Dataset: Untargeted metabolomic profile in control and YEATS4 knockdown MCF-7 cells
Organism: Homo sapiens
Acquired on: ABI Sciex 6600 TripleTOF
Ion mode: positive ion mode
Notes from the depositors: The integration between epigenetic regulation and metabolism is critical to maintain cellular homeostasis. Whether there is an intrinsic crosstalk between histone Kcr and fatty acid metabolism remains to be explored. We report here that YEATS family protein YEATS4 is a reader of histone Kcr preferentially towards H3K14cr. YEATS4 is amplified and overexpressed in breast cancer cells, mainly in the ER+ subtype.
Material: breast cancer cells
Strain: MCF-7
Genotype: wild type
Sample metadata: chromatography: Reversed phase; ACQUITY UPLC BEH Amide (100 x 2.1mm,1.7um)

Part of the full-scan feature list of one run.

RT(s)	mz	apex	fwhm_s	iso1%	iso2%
369	106.052	3.8e3	4	-	-
369	533.126	3.2e3	2	-	-
369	289.059	3.0e3	6	-	-
369	483.131	2.8e3	4	-	-
369	1107.664	2.8e3	4	62	-
369	554.335	1.5e3	4	-	-
370	467.156	4.3e3	5	31	-
370	495.168	3.3e3	4	27	-
370	462.202	2.1e3	3	-	-
370	879.495	1.6e3	4	58	-
370	915.531	1.5e3	3	-	-
370	430.267	1.4e3	3	-	-
370	304.175	9.8e3	4	-	-
370	320.050	7.4e3	3	-	-
370	429.074	5.8e3	3	-	-
370	88.042	4.7e3	3	-	-
370	211.151	4.1e3	4	18	-
370	276.012	2.1e3	4	-	-
370	314.043	1.8e3	3	-	-
370	398.220	1.7e3	6	-	-
370	890.487	1.5e3	3	-	-
371	883.249	9.7e3	3	-	-
371	690.168	9.0e3	4	-	-
371	684.151	8.8e3	3	-	-
371	475.102	8.1e3	4	16	-
371	668.184	7.9e3	3	-	-
371	921.200	7.3e3	3	-	-
371	905.229	7.3e3	3	-	-
371	646.201	7.0e3	3	-	-
371	176.998	6.4e3	3	-	-
371	173.026	6.4e3	4	-	-
371	706.133	5.8e3	4	24	-
371	439.124	5.3e3	3	-	-
371	644.140	4.8e3	3	-	-
371	899.218	4.6e3	4	-	-
371	676.169	4.5e3	3	-	-
371	469.085	4.1e3	3	-	-
371	461.104	3.8e3	3	-	-
371	1114.287	3.6e3	3	-	-
371	62.061	3.1e3	3	-	-
